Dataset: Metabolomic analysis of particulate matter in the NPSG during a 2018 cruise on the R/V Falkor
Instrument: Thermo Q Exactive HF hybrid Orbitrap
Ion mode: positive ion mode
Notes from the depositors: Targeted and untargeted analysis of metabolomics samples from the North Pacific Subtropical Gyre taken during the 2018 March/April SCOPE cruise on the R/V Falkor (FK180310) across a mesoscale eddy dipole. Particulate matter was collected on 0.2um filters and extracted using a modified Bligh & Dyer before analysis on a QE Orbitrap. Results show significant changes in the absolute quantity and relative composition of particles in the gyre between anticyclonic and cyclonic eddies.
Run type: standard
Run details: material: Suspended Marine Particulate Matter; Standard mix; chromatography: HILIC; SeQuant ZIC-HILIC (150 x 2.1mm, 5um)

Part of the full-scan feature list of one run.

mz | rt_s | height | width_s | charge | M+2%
61.029 | 4 | 1.3e6 | 7 | - | -
214.089 | 5 | 7.4e7 | 4 | 1 | 4
158.027 | 5 | 7.8e6 | 4 | 1 | 4
141.000 | 5 | 2.7e6 | 4 | 1 | 4
77.039 | 5 | 7.4e5 | 4 | - | -
219.047 | 5 | 7.1e5 | 4 | - | -
212.074 | 5 | 6.5e5 | 6 | 1 | -
105.045 | 5 | 3.5e5 | 6 | - | -
124.087 | 6 | 1.0e7 | 4 | - | -
87.092 | 6 | 4.0e6 | 3 | - | -
85.077 | 6 | 3.9e6 | 3 | - | -
101.071 | 6 | 3.6e6 | 3 | - | -
83.061 | 6 | 3.4e6 | 4 | - | -
99.056 | 6 | 3.3e6 | 3 | - | -
74.061 | 6 | 1.8e6 | 5 | - | -
113.071 | 6 | 1.8e6 | 3 | - | -
71.061 | 6 | 1.5e6 | 3 | - | -
81.045 | 6 | 1.2e6 | 3 | - | -
231.116 | 6 | 1.0e6 | 4 | 1 | -
118.065 | 6 | 9.6e5 | 22 | 1 | -
75.056 | 6 | 8.7e5 | 6 | - | -
70.066 | 6 | 5.8e5 | 3 | - | -
109.076 | 6 | 5.4e5 | 6 | - | -
96.056 | 6 | 5.4e5 | 3 | - | -
95.061 | 6 | 5.3e5 | 6 | - | -
60.045 | 6 | 5.0e5 | 3 | - | -
80.050 | 6 | 4.2e5 | 12 | - | -
86.061 | 6 | 4.1e5 | 5 | - | -
72.045 | 6 | 3.5e5 | 5 | - | -
84.056 | 7 | 6.8e6 | 3 | - | -
126.066 | 7 | 1.2e6 | 4 | - | -
112.051 | 7 | 6.9e5 | 3 | - | -
128.954 | 8 | 1.2e8 | 5 | 1 | 1
234.918 | 8 | 2.5e7 | 4 | 1 | -
274.910 | 8 | 1.7e7 | 4 | 1 | -
168.946 | 8 | 1.6e7 | 4 | - | -
340.882 | 8 | 8.3e6 | 4 | 1 | -
144.928 | 8 | 7.4e6 | 5 | - | -
73.077 | 8 | 5.5e6 | 4 | - | -
318.900 | 8 | 4.3e6 | 4 | - | -
380.875 | 8 | 4.1e6 | 4 | - | -
296.918 | 8 | 3.0e6 | 4 | - | -
250.892 | 8 | 2.5e6 | 4 | - | -
402.883 | 8 | 2.1e6 | 4 | - | -
290.884 | 8 | 1.8e6 | 4 | - | -
74.097 | 8 | 1.8e6 | 44 | - | -
208.939 | 8 | 1.4e6 | 4 | - | -
97.077 | 8 | 1.3e6 | 5 | - | -
184.920 | 8 | 1.3e6 | 4 | - | -
424.865 | 8 | 1.3e6 | 4 | - | -
88.076 | 8 | 1.2e6 | 54 | - | -
380.900 | 8 | 1.2e6 | 4 | - | -
526.884 | 8 | 1.1e6 | 4 | - | -
486.840 | 8 | 1.0e6 | 4 | - | -
486.865 | 8 | 9.9e5 | 4 | - | -
128.082 | 8 | 9.6e5 | 4 | - | -
72.081 | 8 | 8.6e5 | 8 | - | -
110.072 | 8 | 8.2e5 | 4 | - | -
130.098 | 8 | 8.1e5 | 5 | - | -
136.087 | 8 | 8.0e5 | 4 | - | -
570.848 | 8 | 7.5e5 | 4 | - | -
165.114 | 8 | 7.4e5 | 4 | - | -
632.848 | 8 | 6.9e5 | 4 | - | -
314.903 | 8 | 6.7e5 | 4 | - | -
548.866 | 8 | 6.5e5 | 4 | - | -
464.883 | 8 | 6.3e5 | 4 | - | -
113.108 | 8 | 6.0e5 | 4 | - | -
163.098 | 8 | 5.8e5 | 5 | - | -
108.056 | 8 | 5.7e5 | 4 | - | -
127.087 | 8 | 5.5e5 | 4 | - | -
146.926 | 8 | 5.5e5 | 4 | - | -
358.919 | 8 | 5.1e5 | 4 | - | -
115.123 | 8 | 5.1e5 | 4 | - | -
143.082 | 8 | 5.0e5 | 4 | - | -
396.849 | 8 | 4.9e5 | 4 | - | -
125.071 | 8 | 4.8e5 | 30 | - | -
116.082 | 8 | 4.8e5 | 4 | - | -
152.118 | 8 | 4.7e5 | 4 | - | -
292.908 | 8 | 4.4e5 | 52 | 1 | 15
252.929 | 8 | 4.3e5 | 4 | - | -
89.072 | 8 | 4.3e5 | 6 | - | -
100.051 | 8 | 4.3e5 | 4 | - | -
334.874 | 8 | 4.2e5 | 4 | - | -
117.103 | 8 | 4.1e5 | 5 | - | -
150.103 | 8 | 4.1e5 | 4 | - | -
152.082 | 8 | 4.1e5 | 4 | - | -
508.848 | 8 | 4.1e5 | 4 | - | -
166.098 | 8 | 4.0e5 | 4 | - | -
610.866 | 8 | 3.8e5 | 4 | - | -
180.113 | 8 | 3.3e5 | 5 | - | -
358.880 | 8 | 3.3e5 | 9 | - | -
207.124 | 8 | 3.2e5 | 4 | - | -
62.982 | 9 | 1.2e7 | 18 | - | -
78.956 | 9 | 8.1e5 | 15 | - | -
226.937 | 9 | 5.2e5 | 69 | - | -
184.889 | 9 | 4.7e5 | 8 | - | -
224.882 | 9 | 3.3e5 | 7 | - | -
122.097 | 10 | 2.6e6 | 578 | - | -
269.035 | 10 | 5.5e5 | 51 | - | -
296.046 | 13 | 4.3e6 | 59 | - | -
341.104 | 17 | 3.8e5 | 45 | - | -
309.041 | 17 | 3.4e5 | 67 | - | -
272.970 | 23 | 5.3e5 | 124 | - | -
186.944 | 31 | 9.4e5 | 75 | 1 | -
120.973 | 39 | 6.0e5 | 91 | - | -
87.092 | 56 | 6.2e5 | 4 | - | -
338.342 | 95 | 1.4e6 | 539 | - | -
325.237 | 95 | 3.1e5 | 17 | 1 | -
149.023 | 107 | 3.9e5 | 57 | - | -
135.102 | 112 | 4.5e5 | 203 | - | -
87.092 | 113 | 1.5e6 | 4 | - | -
101.071 | 113 | 5.1e5 | 4 | - | -
111.092 | 113 | 5.0e5 | 4 | - | -
98.072 | 113 | 4.6e5 | 4 | - | -
239.149 | 120 | 4.3e5 | 6 | - | -
114.092 | 125 | 5.7e5 | 302 | - | -
100.076 | 126 | 6.0e5 | 472 | - | -
195.123 | 126 | 4.8e5 | 6 | - | -
138.091 | 128 | 2.6e6 | 502 | 1 | -
109.102 | 130 | 3.5e5 | 495 | - | -
123.081 | 131 | 1.5e6 | 534 | - | -
169.086 | 131 | 7.6e5 | 482 | 1 | -
97.065 | 131 | 7.4e5 | 389 | - | -
183.102 | 131 | 5.1e5 | 373 | 1 | -
109.065 | 131 | 3.6e5 | 529 | - | -
231.170 | 131 | 3.2e5 | 6 | - | -
95.086 | 132 | 4.7e5 | 502 | 1 | -
227.128 | 132 | 4.1e5 | 78 | 1 | -
358.260 | 132 | 3.4e5 | 5 | - | -
339.244 | 132 | 3.2e5 | 4 | 1 | -
132.102 | 133 | 4.7e5 | 7 | - | -
239.139 | 133 | 8.8e5 | 7 | 1 | -
104.071 | 134 | 8.3e5 | 328 | - | -
238.107 | 141 | 5.7e6 | 19 | 1 | 1
124.041 | 141 | 1.6e6 | 76 | - | -
152.071 | 141 | 9.5e5 | 19 | - | -
166.046 | 144 | 4.9e5 | 27 | - | -
260.113 | 151 | 6.3e5 | 21 | 1 | -
312.041 | 152 | 1.5e6 | 342 | - | -
123.055 | 152 | 5.6e5 | 27 | 1 | -
128.954 | 176 | 3.4e6 | 4 | - | -
87.092 | 176 | 1.6e6 | 4 | - | -
62.982 | 176 | 1.1e6 | 4 | - | -
98.072 | 176 | 6.8e5 | 4 | - | -
101.071 | 176 | 5.9e5 | 4 | - | -
73.077 | 176 | 5.1e5 | 5 | - | -
168.946 | 176 | 3.7e5 | 4 | - | -
144.982 | 187 | 2.2e7 | 33 | 1 | 44
353.936 | 187 | 4.0e6 | 48 | - | -
324.846 | 187 | 3.2e6 | 18 | 1 | 44
355.934 | 187 | 1.8e6 | 48 | 1 | -
442.869 | 187 | 6.1e5 | 29 | - | -
444.867 | 187 | 5.3e5 | 28 | - | -
233.915 | 188 | 1.4e7 | 21 | 1 | 89
92.037 | 188 | 1.1e6 | 390 | - | -
194.886 | 188 | 4.2e5 | 24 | - | -
411.780 | 188 | 4.0e5 | 17 | - | -
237.911 | 189 | 2.8e6 | 21 | 1 | -
413.778 | 189 | 7.2e5 | 17 | 1 | 67
121.966 | 189 | 3.6e5 | 32 | - | -
322.848 | 190 | 2.5e6 | 18 | 1 | -
103.956 | 190 | 7.1e5 | 30 | - | -
192.888 | 190 | 4.9e5 | 23 | - | -
61.040 | 192 | 7.4e5 | 420 | - | -
252.109 | 192 | 3.8e6 | 23 | 1 | -
136.062 | 192 | 1.2e6 | 25 | - | -
111.081 | 197 | 5.5e5 | 539 | - | -
150.113 | 202 | 1.0e6 | 22 | 1 | -
171.084 | 208 | 4.0e5 | 17 | - | -
121.040 | 217 | 3.7e5 | 21 | - | -
124.039 | 229 | 2.3e6 | 21 | 1 | -
273.089 | 236 | 1.4e6 | 20 | 1 | -
269.108 | 236 | 1.1e6 | 20 | 1 | -
268.104 | 239 | 1.0e7 | 22 | - | -
282.279 | 239 | 4.8e5 | 473 | 1 | -
139.075 | 239 | 3.4e5 | 525 | - | -
138.056 | 254 | 1.1e7 | 18 | 1 | -
136.062 | 254 | 4.9e6 | 19 | 1 | -
339.345 | 254 | 3.6e5 | 490 | - | -
94.546 | 272 | 3.5e5 | 12 | - | -
196.083 | 273 | 8.6e5 | 22 | 1 | -
154.053 | 290 | 1.1e6 | 16 | 1 | 4
138.055 | 291 | 8.9e6 | 18 | 1 | -
174.022 | 298 | 1.4e6 | 16 | 1 | 4
181.102 | 298 | 3.5e5 | 22 | - | -
90.092 | 319 | 4.6e7 | 18 | 1 | -
72.081 | 319 | 3.0e6 | 18 | 1 | -
429.156 | 319 | 3.5e5 | 12 | - | -
94.546 | 320 | 3.2e5 | 51 | - | -
166.086 | 321 | 6.8e5 | 25 | 1 | -
120.081 | 321 | 6.1e5 | 25 | 1 | -
443.020 | 321 | 3.2e5 | 18 | - | -
137.046 | 334 | 1.4e6 | 21 | - | -
285.144 | 338 | 7.3e5 | 38 | - | -
144.102 | 347 | 3.0e6 | 21 | 1 | -
132.102 | 355 | 4.1e6 | 27 | - | -
76.076 | 361 | 1.7e6 | 21 | - | -
206.139 | 362 | 3.2e5 | 26 | - | -
157.097 | 367 | 4.4e5 | 24 | - | -
117.049 | 370 | 5.6e6 | 16 | 1 | 2
